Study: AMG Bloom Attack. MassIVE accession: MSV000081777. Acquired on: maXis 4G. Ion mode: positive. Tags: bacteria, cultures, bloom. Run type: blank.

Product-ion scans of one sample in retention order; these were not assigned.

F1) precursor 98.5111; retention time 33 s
96.007 (1000)
90.972 (62)
90.945 (85)
88.022 (72)
88.003 (62)
87.003 (644)
77.996 (64)

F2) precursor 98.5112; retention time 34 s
97.010 (93)
96.009 (1000)
95.977 (47)
87.002 (922)
84.958 (55)

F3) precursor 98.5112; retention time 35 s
96.007 (280)
87.004 (1000)
86.007 (51)

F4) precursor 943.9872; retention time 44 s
943.993 (1000)
712.408 (114)
698.825 (118)
673.765 (101)
655.657 (105)
651.838 (110)
647.457 (96)
628.598 (136)
621.916 (79)
616.301 (118)
591.415 (158)
587.669 (79)
577.729 (110)
566.404 (140)
532.436 (114)
524.785 (123)
514.983 (92)
510.476 (123)
467.362 (110)
461.656 (132)
459.053 (136)
404.756 (83)
394.733 (96)
389.872 (149)
366.258 (105)
322.939 (132)
305.039 (83)
271.925 (110)
269.057 (79)
267.103 (110)
256.917 (88)
249.100 (132)
211.130 (101)
203.047 (92)
185.946 (92)
131.002 (83)

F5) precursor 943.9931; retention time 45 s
943.990 (1000)
924.654 (70)
869.903 (65)
787.744 (83)
772.419 (88)
723.073 (91)
722.987 (54)
700.404 (73)
661.125 (44)
643.309 (70)
639.195 (52)
612.854 (65)
612.525 (49)
598.762 (67)
590.542 (67)
572.754 (54)
537.083 (47)
527.865 (83)
516.756 (54)
510.753 (57)
474.320 (60)
467.853 (54)
465.950 (70)
462.894 (47)
452.946 (47)
437.853 (80)
435.185 (60)
433.718 (60)
432.308 (52)
421.799 (47)
326.012 (67)
309.284 (91)
308.955 (57)
270.990 (44)
251.078 (47)
233.130 (137)

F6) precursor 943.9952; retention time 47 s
943.988 (1000)
851.252 (88)
793.719 (76)
769.012 (88)
768.760 (64)
762.571 (88)
696.738 (144)
689.318 (96)
656.764 (120)
652.384 (148)
644.802 (100)
625.934 (100)
622.856 (68)
593.722 (88)
558.742 (72)
556.811 (64)
538.455 (88)
413.153 (88)
400.991 (120)
386.839 (64)
362.438 (96)
361.758 (124)
344.825 (112)
330.840 (84)
319.220 (92)
317.056 (108)
305.132 (72)
301.067 (88)
295.181 (88)
293.328 (128)
259.034 (76)
256.877 (108)
219.111 (100)
204.056 (92)
194.077 (88)
90.974 (112)

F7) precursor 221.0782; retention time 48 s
221.076 (1000)
215.923 (58)
194.090 (118)
188.970 (44)
186.088 (154)
180.101 (88)
176.056 (102)
175.090 (85)

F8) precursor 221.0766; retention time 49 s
221.078 (1000)
217.934 (80)
216.979 (97)
211.130 (109)
210.073 (130)
198.953 (50)
195.022 (113)
194.992 (147)
192.003 (118)
188.954 (88)
177.008 (88)
170.999 (139)
170.925 (101)
147.980 (80)
132.960 (113)
118.941 (134)
113.962 (105)
112.944 (92)
95.086 (118)
84.959 (160)

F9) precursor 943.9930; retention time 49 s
943.993 (1000)
885.538 (50)
802.660 (66)
750.700 (70)
733.810 (103)
722.546 (62)
717.031 (91)
711.881 (74)
692.364 (91)
673.764 (95)
636.710 (112)
627.910 (78)
573.186 (95)
558.750 (87)
552.813 (91)
548.774 (103)
531.635 (83)
518.848 (87)
490.024 (165)
481.695 (107)
480.934 (58)
476.001 (62)
475.745 (145)
461.817 (103)
454.826 (120)
432.795 (87)
402.953 (83)
371.218 (141)
370.905 (83)
353.043 (91)
327.402 (128)
288.070 (87)
275.040 (116)
253.949 (132)
206.954 (103)
197.133 (132)

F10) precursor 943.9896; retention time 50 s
943.998 (1000)
926.880 (74)
741.560 (65)
713.358 (77)
698.896 (68)
689.820 (87)
686.452 (56)
671.569 (50)
658.412 (65)
611.649 (84)
606.275 (65)
605.666 (59)
592.237 (198)
587.192 (68)
570.865 (68)
555.937 (53)
524.977 (59)
521.076 (77)
515.487 (108)
460.955 (40)
457.893 (90)
447.482 (121)
440.080 (37)
425.019 (40)
402.884 (59)
377.896 (74)
370.862 (34)
366.765 (74)
343.763 (68)
308.323 (37)
305.029 (84)
271.932 (81)
158.965 (50)
152.942 (90)
115.037 (84)

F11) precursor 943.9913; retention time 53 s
943.987 (1000)
850.065 (65)
831.634 (73)
789.710 (78)
786.622 (91)
689.829 (147)
681.994 (103)
663.368 (86)
656.964 (65)
626.919 (103)
622.797 (86)
620.795 (86)
602.890 (134)
602.544 (95)
589.843 (82)
564.776 (73)
540.929 (91)
504.671 (65)
485.461 (125)
465.809 (185)
442.832 (86)
429.238 (95)
426.968 (82)
425.101 (121)
405.917 (78)
393.738 (95)
383.057 (116)
382.853 (103)
251.075 (99)
247.938 (91)
233.123 (207)
228.929 (108)
211.148 (138)
192.066 (82)
148.988 (134)
113.021 (82)

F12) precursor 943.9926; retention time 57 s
943.993 (1000)
693.790 (53)
671.781 (72)
642.226 (125)
609.880 (89)
607.945 (109)
604.755 (64)
600.880 (86)
587.673 (92)
562.729 (56)
561.756 (53)
554.743 (95)
552.636 (67)
548.554 (78)
547.321 (75)
527.334 (120)
497.841 (50)
470.770 (50)
467.340 (61)
463.173 (53)
443.813 (75)
422.979 (50)
410.869 (67)
386.727 (59)
342.236 (50)
324.190 (92)
321.814 (67)
320.918 (61)
312.913 (75)
305.035 (59)
256.822 (95)
233.121 (70)
231.952 (67)
230.092 (50)
228.905 (56)
197.130 (67)
